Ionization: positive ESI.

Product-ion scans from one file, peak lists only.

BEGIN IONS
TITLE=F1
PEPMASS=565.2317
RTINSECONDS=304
92.0282 7
108.0802 15
110.0962 27
413.1838 19
565.2311 100
END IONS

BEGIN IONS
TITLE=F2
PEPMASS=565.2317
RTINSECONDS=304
108.0805 13
110.0963 24
413.1836 15
565.2314 100
END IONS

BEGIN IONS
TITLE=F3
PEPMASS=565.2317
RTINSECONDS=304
92.0298 15
108.0806 17
110.0965 36
565.2328 100
END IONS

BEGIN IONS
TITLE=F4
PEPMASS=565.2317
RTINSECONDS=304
565.2290 100
END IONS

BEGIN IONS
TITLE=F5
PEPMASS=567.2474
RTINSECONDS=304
313.0656 2
509.1635 9
510.1667 2
526.1903 1
527.1979 1
565.2314 12
567.2474 100
END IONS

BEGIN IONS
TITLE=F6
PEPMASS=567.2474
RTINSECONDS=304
92.0285 15
110.0963 75
144.0807 12
303.0856 11
567.2482 100
END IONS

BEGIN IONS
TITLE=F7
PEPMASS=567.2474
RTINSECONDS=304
92.0285 50
110.0965 84
567.2481 100
END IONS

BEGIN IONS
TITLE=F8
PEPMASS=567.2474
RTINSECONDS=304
92.0288 58
567.2467 100
END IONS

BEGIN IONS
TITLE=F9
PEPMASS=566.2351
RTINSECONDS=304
509.1635 100
510.1667 27
526.1903 14
527.1979 12
566.2351 55
END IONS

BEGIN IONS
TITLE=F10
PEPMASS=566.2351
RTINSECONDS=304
108.0805 17
110.0961 31
414.1877 12
566.2344 100
END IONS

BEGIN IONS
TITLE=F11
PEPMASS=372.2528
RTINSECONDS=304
327.1222 30
328.1259 6
372.2528 100
END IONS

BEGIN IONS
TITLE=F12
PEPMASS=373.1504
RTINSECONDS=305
373.1504 100
END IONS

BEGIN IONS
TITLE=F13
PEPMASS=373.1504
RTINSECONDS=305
373.1528 42
373.2185 100
END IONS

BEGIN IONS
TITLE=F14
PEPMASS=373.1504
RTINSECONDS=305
225.8840 100
373.1533 95
END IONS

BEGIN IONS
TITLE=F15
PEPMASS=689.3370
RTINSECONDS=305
373.1504 75
374.1557 11
689.3370 100
END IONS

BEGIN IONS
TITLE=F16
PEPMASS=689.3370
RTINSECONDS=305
92.0287 96
365.2312 100
END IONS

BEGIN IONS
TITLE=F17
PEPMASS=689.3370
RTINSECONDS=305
347.2209 87
365.2316 100
END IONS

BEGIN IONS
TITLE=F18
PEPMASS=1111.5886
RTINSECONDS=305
575.2715 64
576.2714 23
715.4073 39
805.4257 48
806.4237 27
1111.5886 100
END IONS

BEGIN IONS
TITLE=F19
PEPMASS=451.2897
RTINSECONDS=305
289.2368 35
377.1592 45
451.2897 100
END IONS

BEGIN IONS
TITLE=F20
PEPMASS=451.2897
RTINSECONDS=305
271.2261 100
END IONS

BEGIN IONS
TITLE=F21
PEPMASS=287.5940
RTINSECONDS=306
261.0722 44
269.1003 36
273.1680 11
275.1632 16
279.1591 100
280.1630 19
END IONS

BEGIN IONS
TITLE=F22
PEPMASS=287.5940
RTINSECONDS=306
79.0215 100
194.9999 73
255.0026 48
END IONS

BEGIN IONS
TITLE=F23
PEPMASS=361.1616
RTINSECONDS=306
361.1616 100
END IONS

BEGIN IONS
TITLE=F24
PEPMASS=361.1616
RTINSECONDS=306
92.0274 60
361.1616 100
END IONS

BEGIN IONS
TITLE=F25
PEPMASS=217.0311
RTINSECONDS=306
61.0114 15
152.9897 8
157.0115 100
END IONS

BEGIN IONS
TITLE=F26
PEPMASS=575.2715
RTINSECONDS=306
575.2715 100
END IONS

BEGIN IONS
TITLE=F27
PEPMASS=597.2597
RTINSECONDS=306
469.3315 100
470.3353 31
576.7452 33
597.2604 43
END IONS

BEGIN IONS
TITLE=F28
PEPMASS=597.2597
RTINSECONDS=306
110.0967 100
END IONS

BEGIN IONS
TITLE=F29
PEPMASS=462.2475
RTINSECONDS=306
389.1585 4
390.1623 2
391.1567 3
462.2476 100
END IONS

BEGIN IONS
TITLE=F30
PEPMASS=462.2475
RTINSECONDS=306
73.0288 30
285.1480 5
303.1586 3
403.1744 14
462.2475 100
END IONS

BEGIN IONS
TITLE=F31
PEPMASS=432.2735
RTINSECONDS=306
296.1641 46
297.1675 10
432.2736 100
END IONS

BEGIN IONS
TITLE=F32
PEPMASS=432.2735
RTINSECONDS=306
60.0814 4
432.2740 100
END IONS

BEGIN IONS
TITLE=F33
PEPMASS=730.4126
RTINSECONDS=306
730.4151 100
END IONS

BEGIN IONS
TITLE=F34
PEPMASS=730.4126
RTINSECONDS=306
559.3494 100
END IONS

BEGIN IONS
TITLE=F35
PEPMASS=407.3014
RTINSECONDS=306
407.3011 100
END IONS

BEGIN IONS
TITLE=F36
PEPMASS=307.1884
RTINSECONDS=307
307.1859 100
END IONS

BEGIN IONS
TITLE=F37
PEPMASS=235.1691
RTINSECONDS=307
193.9536 100
END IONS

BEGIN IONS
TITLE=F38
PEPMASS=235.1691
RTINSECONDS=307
149.9636 100
END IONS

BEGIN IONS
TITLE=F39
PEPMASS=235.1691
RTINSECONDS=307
149.9632 100
END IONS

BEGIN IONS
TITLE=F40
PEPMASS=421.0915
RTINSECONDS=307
421.0915 100
END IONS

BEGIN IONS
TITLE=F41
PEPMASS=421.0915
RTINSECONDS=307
92.0297 12
121.0284 17
344.0669 6
421.0916 100
END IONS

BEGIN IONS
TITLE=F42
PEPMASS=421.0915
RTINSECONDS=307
121.0285 22
344.0681 5
421.0914 100
END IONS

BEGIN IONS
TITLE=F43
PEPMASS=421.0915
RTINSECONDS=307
121.0285 18
421.0917 100
END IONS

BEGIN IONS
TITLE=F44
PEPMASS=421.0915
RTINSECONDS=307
121.0282 16
421.0910 100
END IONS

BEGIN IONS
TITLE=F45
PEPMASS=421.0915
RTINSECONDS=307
421.0920 100
END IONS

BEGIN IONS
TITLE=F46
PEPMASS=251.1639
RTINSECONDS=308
251.1640 100
END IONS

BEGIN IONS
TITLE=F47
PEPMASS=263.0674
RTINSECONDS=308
62.0190 4
63.9983 4
79.0215 98
92.0265 5
181.0694 17
190.0748 6
193.0606 6
196.0475 5
198.9557 6
202.0656 43
211.0710 100
214.0748 4
232.0672 8
END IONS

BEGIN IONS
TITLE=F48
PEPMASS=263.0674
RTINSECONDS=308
62.0189 5
79.0216 100
152.9513 6
181.0693 19
190.0743 11
193.0608 6
198.9565 15
202.0657 34
211.0710 75
221.9481 7
232.0669 7
END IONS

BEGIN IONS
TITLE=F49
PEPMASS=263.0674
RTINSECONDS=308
62.0190 25
79.0216 100
92.0265 19
152.9513 23
154.9667 23
181.0695 15
198.9564 43
202.0657 47
211.0710 75
221.9488 18
END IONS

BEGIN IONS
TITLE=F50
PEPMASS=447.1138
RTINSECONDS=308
325.1103 19
343.1211 100
361.1327 35
403.1245 44
END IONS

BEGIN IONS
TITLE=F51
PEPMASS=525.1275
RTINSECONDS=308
263.0674 3
313.1427 100
314.1458 21
315.1486 3
331.1532 6
348.1797 11
349.1830 2
353.1351 17
354.1384 4
376.2109 6
389.1335 3
409.1669 20
410.1702 5
447.1138 3
515.1994 2
525.1275 2
END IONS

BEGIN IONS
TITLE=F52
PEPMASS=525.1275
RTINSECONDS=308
92.0277 13
325.1098 32
343.1207 100
361.1318 59
403.1243 70
447.1144 39
END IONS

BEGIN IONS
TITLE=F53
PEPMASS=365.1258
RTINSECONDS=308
365.1258 100
END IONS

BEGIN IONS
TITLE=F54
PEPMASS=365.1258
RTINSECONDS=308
289.1020 100
END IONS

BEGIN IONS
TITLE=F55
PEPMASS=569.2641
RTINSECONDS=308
92.0256 26
110.0966 79
144.0809 21
163.0398 20
569.2639 100
END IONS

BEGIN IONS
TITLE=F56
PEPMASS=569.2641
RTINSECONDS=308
110.0965 89
569.2613 100
END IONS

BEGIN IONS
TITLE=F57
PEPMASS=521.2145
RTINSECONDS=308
521.2145 100
END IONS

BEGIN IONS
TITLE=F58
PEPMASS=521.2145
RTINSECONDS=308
243.1742 100
END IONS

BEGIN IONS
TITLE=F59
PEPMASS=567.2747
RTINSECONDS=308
567.2747 100
END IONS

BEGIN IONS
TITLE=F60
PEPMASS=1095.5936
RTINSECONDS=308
567.2747 64
606.2809 78
607.2820 22
783.4886 67
784.4913 25
809.5043 26
810.5032 15
1095.5936 100
END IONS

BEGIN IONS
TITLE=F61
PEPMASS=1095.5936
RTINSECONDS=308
92.0248 100
92.0311 74
107.0853 68
125.0960 87
END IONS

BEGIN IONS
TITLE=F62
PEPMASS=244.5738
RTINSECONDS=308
226.0800 100
232.0670 11
233.0658 25
234.0671 17
234.0869 38
END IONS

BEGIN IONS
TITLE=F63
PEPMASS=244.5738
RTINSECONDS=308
56.9654 3
79.0215 12
84.9600 24
102.9701 4
162.9734 14
172.0639 5
180.9838 47
181.0694 22
184.9771 2
185.0056 4
187.0420 2
189.0544 2
190.0752 6
193.0600 9
196.0479 4
198.9943 7
202.0658 44
204.0000 2
204.0607 2
211.0711 100
END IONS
